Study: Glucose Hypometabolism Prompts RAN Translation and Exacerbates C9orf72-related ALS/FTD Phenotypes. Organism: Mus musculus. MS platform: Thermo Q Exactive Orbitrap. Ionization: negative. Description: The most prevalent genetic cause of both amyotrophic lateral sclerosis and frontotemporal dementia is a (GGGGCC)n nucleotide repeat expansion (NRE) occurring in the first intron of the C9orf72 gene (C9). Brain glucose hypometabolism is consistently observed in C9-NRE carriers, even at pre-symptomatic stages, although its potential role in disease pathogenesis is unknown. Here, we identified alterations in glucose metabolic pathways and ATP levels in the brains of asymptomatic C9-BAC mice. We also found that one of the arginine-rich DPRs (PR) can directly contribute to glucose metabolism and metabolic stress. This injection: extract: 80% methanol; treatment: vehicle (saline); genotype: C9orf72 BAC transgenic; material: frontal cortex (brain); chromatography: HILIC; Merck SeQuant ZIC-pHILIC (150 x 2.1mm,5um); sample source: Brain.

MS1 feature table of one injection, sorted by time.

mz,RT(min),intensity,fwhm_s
282.948,2.01,2.4e4,6
170.833,2.03,3.4e5,50
168.836,2.03,2.4e5,49
369.980,2.03,7.7e4,8
174.829,2.03,7.1e4,45
238.108,2.03,2.9e4,33
301.111,2.03,2.5e4,6
425.276,2.03,2.3e4,11
211.134,2.06,3.4e4,20
223.134,2.06,2.5e4,18
191.108,2.08,3.2e4,13
253.144,2.08,2.5e4,11
367.233,2.10,2.6e4,13
291.070,2.10,2.6e4,15
112.015,2.10,2.4e4,147
195.139,2.12,3.7e4,10
274.980,2.14,8.7e4,6
225.062,2.14,2.9e4,13
176.826,2.14,2.8e4,49
119.030,2.14,2.4e4,9
172.830,2.16,1.8e5,49
233.046,2.16,1.7e5,8
287.150,2.16,2.2e4,19
236.096,2.18,4.9e4,8
383.229,2.20,3.9e4,10
125.900,2.20,3.0e4,36
193.087,2.20,2.9e4,14
297.146,2.20,2.6e4,9
293.176,2.23,2.4e5,10
279.196,2.23,2.9e4,12
166.018,2.23,2.5e4,8
269.139,2.25,2.4e4,21
244.137,2.27,3.6e4,10
231.160,2.27,3.3e4,13
201.150,2.29,6.7e4,12
255.010,2.36,3.0e4,9
217.976,2.36,2.3e4,7
187.134,2.38,7.6e4,18
127.004,2.38,4.6e4,8
122.061,2.38,2.7e4,10
